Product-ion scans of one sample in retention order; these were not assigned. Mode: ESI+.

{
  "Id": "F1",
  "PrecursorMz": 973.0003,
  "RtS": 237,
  "peak_list": [[86.095, 28], [235.140, 62], [243.129, 22], [245.181, 54], [263.135, 100], [362.201, 27], [620.284, 24], [729.350, 20], [733.363, 28], [850.409, 46], [850.913, 43], [851.414, 24], [906.952, 20], [973.005, 49]]
}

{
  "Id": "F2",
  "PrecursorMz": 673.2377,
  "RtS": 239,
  "peak_list": [[137.056, 6], [149.058, 3], [151.036, 12], [163.073, 11], [169.046, 4], [177.088, 4], [181.046, 100], [182.050, 13], [277.092, 4], [325.087, 8], [331.144, 4], [343.095, 8], [471.146, 5], [473.162, 4]]
}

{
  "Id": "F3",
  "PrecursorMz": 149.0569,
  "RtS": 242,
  "peak_list": [[77.038, 22], [78.042, 4], [95.048, 24], [105.033, 100], [106.036, 5], [149.058, 17]]
}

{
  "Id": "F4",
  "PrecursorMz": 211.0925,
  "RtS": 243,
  "peak_list": [[77.037, 6], [95.048, 12], [105.032, 100], [106.036, 9], [149.057, 52], [150.061, 5]]
}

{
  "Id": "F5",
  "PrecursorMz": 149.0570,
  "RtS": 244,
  "peak_list": [[77.038, 31], [95.048, 49], [105.033, 100], [106.035, 9], [149.057, 24]]
}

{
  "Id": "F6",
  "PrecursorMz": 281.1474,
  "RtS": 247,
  "peak_list": [[105.030, 6], [107.047, 36], [179.081, 8], [181.062, 9], [183.076, 14], [197.008, 7], [197.056, 29], [199.072, 14], [207.075, 10], [211.072, 100], [212.076, 11], [215.020, 7], [225.086, 17], [263.204, 13]]
}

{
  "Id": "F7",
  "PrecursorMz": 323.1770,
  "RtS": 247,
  "peak_list": [[93.069, 5], [105.032, 8], [107.082, 5], [131.080, 5], [135.077, 8], [145.099, 6], [149.054, 7], [151.071, 5], [197.007, 8], [249.141, 17], [305.177, 7], [306.200, 6], [321.157, 9], [323.176, 100]]
}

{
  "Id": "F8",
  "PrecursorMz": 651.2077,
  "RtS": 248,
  "peak_list": [[337.098, 100], [338.102, 23], [339.104, 3], [648.350, 12], [648.853, 6]]
}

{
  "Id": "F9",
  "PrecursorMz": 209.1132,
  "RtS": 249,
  "peak_list": [[77.037, 6], [79.054, 5], [91.052, 4], [93.068, 9], [95.048, 15], [95.083, 5], [105.032, 100], [106.037, 4], [107.046, 6], [107.082, 5], [109.061, 3], [117.066, 3], [135.114, 5], [149.057, 45]]
}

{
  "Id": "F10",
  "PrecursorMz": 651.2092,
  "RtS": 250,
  "peak_list": [[337.098, 100], [338.101, 22], [339.106, 3]]
}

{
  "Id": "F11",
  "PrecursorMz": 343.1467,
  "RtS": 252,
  "peak_list": [[105.032, 90], [106.034, 7], [107.084, 4], [119.085, 4], [123.077, 6], [125.094, 4], [127.110, 4], [163.072, 100], [164.075, 10], [165.087, 4], [167.104, 4], [181.046, 12], [247.077, 7], [275.198, 4]]
}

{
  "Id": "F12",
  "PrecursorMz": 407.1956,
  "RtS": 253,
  "peak_list": [[105.032, 10], [125.096, 9], [149.056, 14], [155.103, 12], [163.072, 8], [229.067, 14], [233.073, 8], [247.082, 19], [251.121, 22], [255.089, 13], [389.184, 14], [405.180, 31], [405.214, 20], [407.195, 100]]
}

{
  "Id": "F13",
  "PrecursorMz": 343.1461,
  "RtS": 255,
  "peak_list": [[95.083, 8], [105.032, 97], [106.033, 8], [123.079, 14], [125.094, 8], [135.077, 6], [137.093, 7], [139.074, 7], [147.115, 6], [155.103, 6], [163.072, 100], [163.109, 6], [164.074, 7], [165.087, 6]]
}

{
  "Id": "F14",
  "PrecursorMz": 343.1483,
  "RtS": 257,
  "peak_list": [[95.047, 8], [105.032, 100], [106.036, 10], [107.084, 7], [123.078, 11], [127.110, 5], [133.098, 8], [135.080, 6], [149.059, 4], [151.108, 5], [153.087, 5], [163.072, 92], [164.075, 13], [165.086, 6]]
}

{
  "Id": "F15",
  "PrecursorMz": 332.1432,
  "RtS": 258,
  "peak_list": [[105.032, 21], [125.057, 5], [149.057, 100], [150.060, 8], [209.113, 10]]
}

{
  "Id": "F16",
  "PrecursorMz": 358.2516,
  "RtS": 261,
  "peak_list": [[91.053, 6], [99.045, 7], [105.032, 73], [121.063, 6], [123.076, 9], [125.057, 11], [137.092, 6], [149.097, 7], [153.089, 7], [159.116, 9], [163.072, 100], [209.112, 20], [244.089, 6], [245.091, 6]]
}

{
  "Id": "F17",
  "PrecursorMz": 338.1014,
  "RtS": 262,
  "peak_list": [[105.030, 18], [105.066, 9], [121.062, 10], [125.056, 12], [131.083, 13], [133.099, 10], [149.055, 10], [167.068, 70], [197.009, 10], [215.024, 9], [223.128, 12], [335.178, 43], [336.180, 100], [338.100, 52]]
}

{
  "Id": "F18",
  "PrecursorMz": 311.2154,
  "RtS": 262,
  "peak_list": [[105.032, 57], [107.084, 10], [123.078, 12], [125.056, 15], [125.094, 9], [127.107, 8], [149.057, 100], [149.094, 10], [153.088, 6], [163.110, 8], [181.121, 6], [191.099, 6], [209.114, 7], [215.019, 7]]
}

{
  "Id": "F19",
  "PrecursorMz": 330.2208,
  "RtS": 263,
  "peak_list": [[105.032, 27], [125.057, 5], [149.057, 100], [150.060, 8], [209.113, 11]]
}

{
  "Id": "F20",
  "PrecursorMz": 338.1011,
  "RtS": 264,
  "peak_list": [[93.069, 20], [105.033, 22], [125.057, 25], [149.092, 20], [167.066, 100], [168.070, 19], [197.007, 19], [243.086, 21], [255.079, 25], [273.094, 61], [291.105, 45], [335.175, 34], [336.178, 75], [338.099, 61]]
}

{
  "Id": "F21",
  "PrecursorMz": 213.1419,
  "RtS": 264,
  "peak_list": [[77.037, 3], [95.048, 15], [99.042, 3], [105.032, 100], [106.035, 6], [107.082, 5], [133.097, 5], [135.114, 5], [149.057, 46], [150.059, 8]]
}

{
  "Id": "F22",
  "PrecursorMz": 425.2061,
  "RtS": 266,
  "peak_list": [[97.062, 10], [105.032, 10], [125.095, 9], [152.992, 15], [162.975, 13], [177.125, 11], [180.986, 28], [209.075, 12], [227.123, 10], [269.169, 10], [422.259, 10], [423.189, 23], [423.227, 34], [425.205, 100]]
}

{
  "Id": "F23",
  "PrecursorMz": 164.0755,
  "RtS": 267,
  "peak_list": [[77.038, 22], [95.048, 25], [105.033, 100], [106.038, 6]]
}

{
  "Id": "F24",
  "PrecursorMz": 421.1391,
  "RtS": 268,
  "peak_list": [[95.084, 3], [109.099, 2], [149.056, 2], [149.129, 2], [165.120, 2], [177.122, 2], [180.987, 4], [195.135, 2], [229.137, 2], [269.171, 8], [270.173, 2], [277.211, 2], [419.232, 10], [421.138, 100]]
}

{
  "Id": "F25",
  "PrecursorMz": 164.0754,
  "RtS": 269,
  "peak_list": [[77.038, 29], [84.959, 4], [95.047, 23], [105.033, 100], [106.034, 6]]
}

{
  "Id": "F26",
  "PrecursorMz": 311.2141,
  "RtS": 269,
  "peak_list": [[81.070, 10], [95.048, 9], [105.032, 46], [105.068, 10], [107.082, 12], [109.101, 8], [121.100, 10], [133.099, 10], [135.077, 8], [147.113, 8], [149.057, 100], [163.109, 7], [275.193, 8], [309.195, 13]]
}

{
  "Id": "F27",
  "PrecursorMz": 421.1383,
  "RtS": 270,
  "peak_list": [[81.068, 3], [107.085, 4], [109.099, 6], [111.080, 4], [121.099, 4], [125.091, 4], [149.130, 5], [159.114, 3], [173.118, 4], [229.139, 4], [269.167, 11], [277.211, 6], [419.233, 21], [421.138, 100]]
}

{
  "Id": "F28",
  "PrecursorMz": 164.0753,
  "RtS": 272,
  "peak_list": [[77.038, 21], [95.047, 27], [105.033, 100], [106.036, 8]]
}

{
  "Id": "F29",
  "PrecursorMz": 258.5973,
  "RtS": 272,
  "peak_list": [[95.047, 6], [105.032, 100], [106.035, 11], [160.988, 8], [163.072, 35], [164.075, 4], [178.998, 23], [193.015, 3], [197.008, 36], [211.023, 5], [215.018, 52], [216.021, 5]]
}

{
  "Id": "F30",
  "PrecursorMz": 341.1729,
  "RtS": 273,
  "peak_list": [[105.032, 100], [106.035, 6], [130.999, 9], [149.010, 7], [150.981, 7], [163.071, 68], [164.077, 5], [197.006, 5], [209.020, 7], [212.980, 5], [215.018, 10], [223.130, 4], [247.075, 5], [253.011, 11]]
}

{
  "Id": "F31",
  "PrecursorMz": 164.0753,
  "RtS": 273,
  "peak_list": [[77.038, 21], [95.048, 26], [105.033, 100], [106.037, 8]]
}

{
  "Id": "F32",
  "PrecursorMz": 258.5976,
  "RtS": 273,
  "peak_list": [[95.048, 5], [105.032, 100], [106.035, 10], [160.988, 9], [163.072, 32], [164.076, 7], [178.998, 25], [193.014, 3], [197.008, 38], [198.013, 4], [215.018, 63], [216.021, 5], [229.034, 4], [233.028, 3]]
}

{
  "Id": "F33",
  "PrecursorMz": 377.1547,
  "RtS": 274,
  "peak_list": [[105.031, 36], [149.056, 12], [160.987, 5], [163.073, 5], [178.998, 13], [191.054, 7], [197.008, 21], [209.065, 8], [215.018, 48], [258.096, 100], [259.096, 6], [295.078, 21], [313.088, 30], [375.169, 7]]
}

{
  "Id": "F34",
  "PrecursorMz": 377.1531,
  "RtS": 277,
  "peak_list": [[105.031, 22], [145.066, 8], [160.988, 10], [178.997, 22], [191.056, 11], [197.007, 39], [197.079, 23], [206.083, 11], [209.064, 10], [215.018, 57], [258.095, 100], [277.069, 11], [295.079, 49], [313.088, 25]]
}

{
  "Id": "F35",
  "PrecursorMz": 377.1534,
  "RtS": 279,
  "peak_list": [[105.032, 29], [145.066, 10], [160.987, 11], [178.998, 27], [191.056, 9], [197.008, 40], [197.079, 24], [206.083, 13], [209.063, 10], [215.018, 66], [258.096, 100], [277.069, 11], [295.079, 57], [313.089, 29]]
}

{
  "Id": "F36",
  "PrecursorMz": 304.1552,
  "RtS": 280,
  "peak_list": [[105.032, 32], [160.986, 15], [178.998, 47], [191.055, 14], [197.007, 79], [207.051, 11], [215.017, 100], [229.069, 27], [231.083, 32], [247.081, 31], [251.089, 20], [269.100, 59], [271.117, 19], [287.110, 69]]
}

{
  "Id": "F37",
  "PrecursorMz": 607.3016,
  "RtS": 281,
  "peak_list": [[151.108, 7], [261.104, 10], [277.210, 15], [287.109, 9], [295.221, 13], [351.175, 9], [365.127, 12], [366.132, 20], [369.186, 39], [370.190, 8], [387.197, 100], [388.199, 21], [605.318, 6], [607.305, 10]]
}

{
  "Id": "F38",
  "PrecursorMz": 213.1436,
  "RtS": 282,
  "peak_list": [[77.038, 16], [79.053, 37], [81.069, 52], [91.053, 33], [93.068, 32], [95.046, 22], [95.084, 16], [105.032, 100], [105.068, 9], [107.083, 20], [117.067, 10], [131.083, 16], [133.098, 16], [149.056, 47]]
}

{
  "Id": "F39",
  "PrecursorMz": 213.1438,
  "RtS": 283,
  "peak_list": [[67.055, 6], [77.038, 8], [79.054, 11], [81.067, 8], [91.053, 16], [93.069, 14], [95.047, 13], [105.032, 100], [106.035, 8], [107.085, 7], [131.083, 8], [133.098, 8], [149.056, 63], [150.061, 6]]
}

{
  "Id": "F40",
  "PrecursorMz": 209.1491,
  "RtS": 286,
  "peak_list": [[77.038, 8], [93.068, 3], [95.048, 15], [105.032, 100], [105.068, 4], [133.099, 3], [149.056, 51], [169.075, 4], [193.069, 5]]
}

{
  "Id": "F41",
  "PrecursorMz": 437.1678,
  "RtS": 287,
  "peak_list": [[175.108, 8], [235.129, 16], [317.128, 6], [377.148, 14], [435.153, 100], [435.226, 9], [435.261, 12], [437.164, 8]]
}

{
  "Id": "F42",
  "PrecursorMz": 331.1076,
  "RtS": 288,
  "peak_list": [[105.032, 28], [149.057, 100], [150.060, 11], [331.108, 5]]
}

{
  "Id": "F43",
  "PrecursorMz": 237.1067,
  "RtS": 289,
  "peak_list": [[77.038, 3], [95.048, 7], [97.065, 3], [105.032, 100], [106.036, 3], [163.072, 19], [171.027, 6], [183.029, 4], [189.039, 7], [209.044, 4], [215.015, 6], [227.053, 13]]
}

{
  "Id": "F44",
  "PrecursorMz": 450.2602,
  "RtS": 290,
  "peak_list": [[97.098, 16], [125.093, 40], [153.088, 9], [171.097, 30], [189.109, 52], [227.123, 68], [228.127, 10], [245.133, 100], [246.136, 8], [333.158, 7], [397.214, 15], [415.226, 14], [447.244, 7], [448.230, 8]]
}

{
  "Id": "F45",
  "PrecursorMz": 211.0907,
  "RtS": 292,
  "peak_list": [[77.038, 6], [95.047, 13], [105.032, 100], [105.069, 4], [106.033, 5], [149.056, 55], [152.059, 6], [153.065, 3]]
}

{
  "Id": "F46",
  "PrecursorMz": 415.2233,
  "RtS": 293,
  "peak_list": [[83.085, 20], [97.099, 62], [107.083, 29], [125.093, 100], [126.097, 10], [135.077, 9], [143.103, 8], [153.087, 12], [171.097, 36], [189.108, 46], [227.122, 64], [228.125, 7], [397.212, 7], [415.222, 34]]
}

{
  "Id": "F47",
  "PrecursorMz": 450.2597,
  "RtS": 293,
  "peak_list": [[97.099, 16], [107.084, 5], [125.093, 41], [153.087, 7], [171.097, 19], [189.108, 36], [227.123, 100], [228.126, 13], [245.132, 61], [246.136, 9], [301.089, 4], [397.214, 13], [415.223, 27], [416.226, 6]]
}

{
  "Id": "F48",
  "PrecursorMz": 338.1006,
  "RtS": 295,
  "peak_list": [[105.032, 68], [109.100, 33], [125.057, 38], [135.078, 37], [139.074, 36], [155.103, 54], [197.006, 45], [229.134, 33], [245.067, 35], [267.049, 31], [285.096, 58], [336.179, 43], [336.210, 40], [338.101, 100]]
}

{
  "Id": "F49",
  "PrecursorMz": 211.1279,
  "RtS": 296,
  "peak_list": [[67.054, 4], [77.037, 8], [81.034, 5], [81.069, 4], [91.054, 5], [93.069, 3], [95.048, 15], [105.032, 100], [105.069, 4], [106.035, 3], [129.067, 3], [131.083, 3], [149.056, 44], [150.059, 8]]
}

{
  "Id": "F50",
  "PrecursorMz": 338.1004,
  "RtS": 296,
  "peak_list": [[93.069, 25], [105.031, 77], [109.098, 23], [119.080, 24], [135.079, 22], [163.072, 25], [197.009, 36], [215.016, 24], [217.072, 29], [285.095, 31], [318.238, 27], [335.175, 33], [336.178, 65], [338.097, 100]]
}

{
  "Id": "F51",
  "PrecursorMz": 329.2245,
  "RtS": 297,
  "peak_list": [[97.099, 8], [105.032, 26], [109.098, 16], [119.084, 7], [121.100, 9], [139.109, 24], [149.056, 100], [151.108, 9], [155.103, 11], [157.118, 13], [173.112, 8], [193.117, 13], [211.128, 17], [293.205, 27]]
}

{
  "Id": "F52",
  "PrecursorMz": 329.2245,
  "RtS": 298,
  "peak_list": [[81.069, 6], [95.084, 10], [97.099, 7], [105.031, 27], [107.084, 6], [109.098, 10], [121.099, 7], [139.109, 12], [149.056, 100], [155.102, 9], [157.119, 13], [193.117, 14], [211.128, 11], [293.204, 15]]
}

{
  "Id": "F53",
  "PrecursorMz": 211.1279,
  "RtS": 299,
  "peak_list": [[77.037, 11], [79.054, 9], [81.033, 13], [81.069, 8], [83.049, 10], [91.053, 11], [93.069, 7], [95.048, 23], [105.031, 100], [105.068, 12], [106.036, 10], [107.084, 6], [129.067, 7], [149.056, 45]]
}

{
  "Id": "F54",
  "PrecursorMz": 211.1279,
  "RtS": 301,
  "peak_list": [[77.037, 7], [81.033, 6], [83.048, 4], [91.052, 8], [95.047, 15], [95.082, 3], [105.032, 100], [105.067, 5], [106.035, 5], [107.085, 3], [119.081, 4], [149.056, 49], [150.061, 7], [211.127, 3]]
}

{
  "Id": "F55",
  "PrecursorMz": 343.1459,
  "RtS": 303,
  "peak_list": [[105.032, 100], [106.034, 8], [107.082, 5], [125.095, 5], [149.057, 14], [150.057, 5], [163.072, 99], [163.108, 5], [164.076, 7], [167.103, 6], [215.019, 4], [223.127, 5], [269.096, 4], [291.188, 6]]
}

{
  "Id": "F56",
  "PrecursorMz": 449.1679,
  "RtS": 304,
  "peak_list": [[125.094, 10], [139.108, 8], [149.057, 5], [171.097, 6], [189.107, 8], [203.124, 7], [227.123, 11], [241.137, 10], [245.133, 7], [259.149, 13], [333.087, 28], [447.224, 8], [447.263, 6], [449.168, 100]]
}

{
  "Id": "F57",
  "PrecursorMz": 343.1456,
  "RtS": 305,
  "peak_list": [[95.048, 5], [105.031, 100], [106.035, 7], [109.098, 6], [119.081, 5], [131.083, 6], [145.100, 6], [149.056, 6], [153.088, 8], [161.089, 5], [163.072, 98], [163.108, 6], [164.076, 14], [215.019, 5]]
}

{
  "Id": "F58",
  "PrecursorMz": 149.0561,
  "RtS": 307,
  "peak_list": [[77.038, 19], [95.047, 34], [105.032, 100], [106.035, 10], [149.056, 14]]
}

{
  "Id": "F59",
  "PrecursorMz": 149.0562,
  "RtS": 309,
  "peak_list": [[77.038, 18], [95.046, 28], [105.032, 100], [106.037, 9], [149.057, 17]]
}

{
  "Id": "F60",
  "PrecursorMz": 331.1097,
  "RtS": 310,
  "peak_list": [[105.031, 29], [106.034, 4], [113.057, 16], [121.026, 34], [149.056, 100], [150.060, 10], [165.051, 37], [166.053, 3]]
}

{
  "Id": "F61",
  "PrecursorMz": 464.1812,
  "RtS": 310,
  "peak_list": [[105.032, 13], [125.094, 5], [143.102, 4], [149.020, 27], [149.056, 100], [150.061, 7], [193.081, 7], [227.121, 5], [261.101, 3], [305.129, 4], [337.016, 5], [393.079, 6], [461.248, 9], [462.261, 4]]
}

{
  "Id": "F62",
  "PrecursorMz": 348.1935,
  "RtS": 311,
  "peak_list": [[105.031, 6], [113.057, 100], [114.060, 6], [121.026, 14], [149.056, 18], [165.050, 19], [197.008, 4]]
}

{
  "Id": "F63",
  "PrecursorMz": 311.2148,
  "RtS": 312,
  "peak_list": [[81.069, 7], [91.052, 7], [95.084, 8], [105.032, 53], [107.084, 8], [109.099, 9], [119.084, 9], [125.094, 9], [133.099, 8], [145.099, 8], [147.113, 10], [149.056, 100], [149.093, 17], [275.197, 10]]
}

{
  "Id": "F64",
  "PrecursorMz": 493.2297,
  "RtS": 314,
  "peak_list": [[109.062, 4], [125.093, 5], [141.087, 3], [149.056, 5], [165.086, 3], [245.132, 7], [249.103, 54], [250.105, 6], [251.114, 3], [261.103, 4], [305.129, 20], [306.123, 4], [491.252, 13], [493.229, 100]]
}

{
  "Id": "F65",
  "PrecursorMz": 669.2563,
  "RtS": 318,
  "peak_list": [[169.097, 12], [227.137, 21], [228.138, 6], [287.157, 8], [337.097, 9], [353.182, 12], [429.180, 9], [489.199, 13], [549.220, 27], [550.223, 8], [609.239, 55], [610.243, 20], [611.246, 6], [669.257, 100]]
}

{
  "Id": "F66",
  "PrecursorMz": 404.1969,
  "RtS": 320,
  "peak_list": [[69.034, 3], [83.048, 4], [85.027, 4], [91.053, 5], [93.068, 23], [105.068, 100], [106.070, 10], [111.041, 7], [119.046, 5], [121.062, 82], [122.066, 8], [129.052, 11], [147.063, 6], [153.029, 4]]
}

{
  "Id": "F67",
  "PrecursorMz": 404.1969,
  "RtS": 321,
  "peak_list": [[85.026, 3], [93.068, 16], [105.034, 4], [105.068, 100], [106.069, 7], [111.041, 9], [119.046, 5], [121.061, 82], [122.066, 7], [129.052, 9], [147.062, 7], [149.056, 4], [163.073, 5], [285.058, 5]]
}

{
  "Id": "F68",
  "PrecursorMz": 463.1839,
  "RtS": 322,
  "peak_list": [[105.032, 3], [125.093, 3], [133.094, 2], [149.089, 2], [163.108, 2], [189.110, 2], [217.139, 2], [227.124, 3], [233.072, 6], [347.102, 21], [348.104, 5], [460.255, 3], [461.240, 8], [463.183, 100]]
}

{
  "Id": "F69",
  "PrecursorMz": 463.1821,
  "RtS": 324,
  "peak_list": [[121.098, 4], [125.093, 7], [133.098, 4], [139.110, 4], [163.071, 3], [227.111, 4], [243.080, 17], [255.149, 4], [341.148, 4], [347.104, 7], [460.326, 4], [461.242, 10], [461.275, 9], [463.183, 100]]
}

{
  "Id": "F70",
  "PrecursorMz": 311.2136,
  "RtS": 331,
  "peak_list": [[91.052, 8], [105.031, 45], [105.069, 8], [107.083, 11], [109.099, 9], [119.046, 7], [119.084, 6], [121.098, 7], [131.083, 8], [133.098, 15], [135.113, 7], [149.055, 100], [159.110, 8], [275.194, 7]]
}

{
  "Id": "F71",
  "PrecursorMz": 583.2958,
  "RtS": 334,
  "peak_list": [[125.093, 7], [133.099, 5], [227.121, 8], [267.150, 17], [273.099, 5], [303.139, 7], [337.095, 22], [338.096, 6], [395.195, 16], [409.206, 8], [423.191, 7], [580.338, 8], [581.314, 37], [583.295, 100]]
}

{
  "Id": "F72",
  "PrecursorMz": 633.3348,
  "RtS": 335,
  "peak_list": [[97.097, 21], [125.093, 24], [171.097, 31], [173.111, 20], [189.105, 36], [227.122, 100], [245.129, 16], [337.098, 22], [397.216, 22], [415.225, 25], [427.221, 25], [445.231, 25], [615.315, 17], [631.331, 16]]
}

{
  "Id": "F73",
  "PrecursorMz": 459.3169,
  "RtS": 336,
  "peak_list": [[109.099, 4], [123.114, 3], [125.093, 7], [147.114, 4], [149.058, 6], [153.122, 4], [163.072, 4], [227.121, 6], [280.256, 5], [285.062, 3], [385.185, 4], [457.245, 7], [457.302, 10], [459.318, 100]]
}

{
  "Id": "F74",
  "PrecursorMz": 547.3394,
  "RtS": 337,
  "peak_list": [[97.099, 11], [125.093, 31], [153.088, 11], [171.097, 20], [189.107, 32], [227.121, 20], [233.074, 20], [245.132, 17], [337.096, 100], [338.100, 28], [359.232, 14], [369.218, 15], [387.228, 37], [545.334, 37]]
}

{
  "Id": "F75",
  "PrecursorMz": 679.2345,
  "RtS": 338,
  "peak_list": [[227.123, 3], [263.072, 4], [335.212, 8], [337.096, 45], [338.101, 10], [363.168, 5], [365.126, 100], [365.186, 4], [365.221, 3], [366.132, 18], [369.183, 4], [383.163, 3], [677.371, 5]]
}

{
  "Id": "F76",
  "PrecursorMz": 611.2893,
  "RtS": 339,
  "peak_list": [[125.092, 2], [189.108, 2], [197.073, 3], [211.089, 7], [213.105, 2], [227.122, 4], [337.099, 2], [401.207, 2], [423.187, 18], [424.190, 4], [437.202, 11], [438.208, 3], [609.310, 4], [611.289, 100]]
}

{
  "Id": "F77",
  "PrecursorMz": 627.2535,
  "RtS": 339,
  "peak_list": [[213.108, 17], [227.121, 40], [245.064, 11], [263.072, 19], [401.137, 10], [439.153, 51], [440.155, 12], [453.166, 30], [457.164, 37], [458.171, 10], [471.176, 15], [624.020, 23], [625.311, 10], [627.254, 100]]
}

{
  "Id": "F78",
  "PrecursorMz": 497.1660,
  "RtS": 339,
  "peak_list": [[125.094, 4], [133.086, 3], [151.111, 3], [157.081, 2], [163.072, 3], [215.018, 3], [233.072, 15], [234.071, 2], [261.107, 10], [305.088, 2], [381.083, 10], [382.082, 2], [495.278, 5], [497.166, 100]]
}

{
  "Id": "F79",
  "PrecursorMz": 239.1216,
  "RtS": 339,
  "peak_list": [[77.039, 4], [95.048, 11], [95.083, 4], [105.031, 100], [106.036, 6], [163.071, 15], [197.006, 4], [233.100, 4]]
}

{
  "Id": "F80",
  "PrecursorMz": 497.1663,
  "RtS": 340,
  "peak_list": [[97.099, 2], [125.092, 1], [137.095, 1], [149.056, 1], [233.073, 26], [234.075, 3], [261.103, 7], [285.054, 1], [305.091, 2], [381.085, 27], [382.090, 7], [494.299, 1], [495.281, 2], [497.166, 100]]
}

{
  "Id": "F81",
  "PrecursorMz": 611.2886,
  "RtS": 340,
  "peak_list": [[125.092, 5], [133.094, 4], [197.069, 4], [211.090, 7], [227.124, 5], [267.152, 4], [337.098, 10], [385.181, 5], [399.066, 7], [423.187, 17], [424.194, 5], [437.207, 8], [609.314, 18], [611.290, 100]]
}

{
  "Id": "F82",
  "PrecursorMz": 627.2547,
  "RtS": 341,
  "peak_list": [[133.083, 12], [149.055, 15], [209.075, 12], [227.121, 32], [263.072, 12], [337.094, 19], [439.151, 27], [457.157, 13], [624.019, 75], [624.292, 100], [625.020, 16], [625.247, 13], [625.301, 50], [627.255, 57]]
}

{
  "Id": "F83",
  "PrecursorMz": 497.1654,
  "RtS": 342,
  "peak_list": [[129.048, 2], [133.082, 1], [157.080, 1], [163.072, 1], [233.072, 32], [234.076, 4], [261.103, 3], [277.061, 3], [305.093, 1], [381.085, 31], [382.090, 7], [383.088, 1], [495.282, 2], [497.165, 100]]
}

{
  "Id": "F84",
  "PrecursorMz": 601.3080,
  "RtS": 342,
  "peak_list": [[97.098, 12], [123.077, 25], [125.093, 24], [153.086, 17], [171.097, 21], [189.108, 28], [227.122, 100], [228.127, 17], [261.102, 17], [365.127, 40], [397.213, 27], [413.207, 61], [415.224, 14], [583.297, 33]]
}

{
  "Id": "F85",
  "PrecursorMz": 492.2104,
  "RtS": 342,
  "peak_list": [[105.032, 28], [149.019, 20], [149.056, 100], [150.059, 12], [163.072, 37], [163.109, 8], [164.072, 6], [233.071, 34], [249.099, 8], [263.074, 6], [277.058, 17], [381.082, 32], [489.268, 21], [490.268, 10]]
}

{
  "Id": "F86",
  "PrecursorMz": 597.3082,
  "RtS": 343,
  "peak_list": [[123.076, 2], [125.093, 4], [189.107, 3], [211.087, 4], [227.122, 5], [387.230, 4], [407.042, 2], [409.208, 18], [410.212, 5], [413.207, 2], [437.202, 8], [594.320, 3], [595.331, 21], [597.310, 100]]
}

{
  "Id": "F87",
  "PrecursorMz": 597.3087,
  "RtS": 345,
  "peak_list": [[125.093, 5], [211.088, 4], [227.122, 7], [337.099, 3], [369.188, 3], [387.225, 4], [407.045, 3], [409.209, 21], [410.211, 4], [437.203, 11], [438.207, 3], [594.314, 3], [595.328, 32], [597.309, 100]]
}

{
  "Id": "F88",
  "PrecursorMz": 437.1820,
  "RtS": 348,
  "peak_list": [[93.066, 4], [95.084, 5], [105.031, 7], [109.097, 5], [123.048, 6], [215.019, 8], [225.049, 5], [231.053, 5], [233.069, 5], [261.034, 4], [369.186, 7], [435.219, 13], [435.260, 52], [437.183, 100]]
}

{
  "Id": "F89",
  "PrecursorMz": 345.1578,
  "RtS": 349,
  "peak_list": [[95.082, 8], [105.031, 100], [105.066, 6], [106.034, 8], [107.083, 8], [109.097, 7], [125.092, 11], [137.092, 8], [149.057, 5], [163.071, 93], [164.072, 5], [189.104, 5], [247.199, 5], [345.153, 4]]
}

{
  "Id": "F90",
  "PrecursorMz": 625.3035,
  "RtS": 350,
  "peak_list": [[211.088, 4], [227.121, 3], [393.960, 3], [437.203, 15], [438.206, 4], [475.981, 4], [477.977, 5], [539.993, 12], [558.002, 4], [622.013, 100], [623.016, 26], [625.304, 57]]
}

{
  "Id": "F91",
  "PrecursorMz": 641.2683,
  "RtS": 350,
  "peak_list": [[189.107, 5], [227.121, 53], [228.124, 7], [245.062, 7], [263.072, 28], [301.084, 6], [337.095, 10], [337.224, 5], [415.152, 9], [453.168, 78], [454.170, 16], [471.179, 43], [472.184, 8], [641.267, 100]]
}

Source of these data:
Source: Homo sapiens
Acquired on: maXis
Preparation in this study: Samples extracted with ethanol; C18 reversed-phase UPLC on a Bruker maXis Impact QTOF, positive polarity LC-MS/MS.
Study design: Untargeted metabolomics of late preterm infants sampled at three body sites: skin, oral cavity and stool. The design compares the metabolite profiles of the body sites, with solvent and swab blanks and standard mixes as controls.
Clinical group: healthy late preterm infant
Method: C18 RP-UPLC maXis Impact positive mode
Material: oral cavity swab
MassIVE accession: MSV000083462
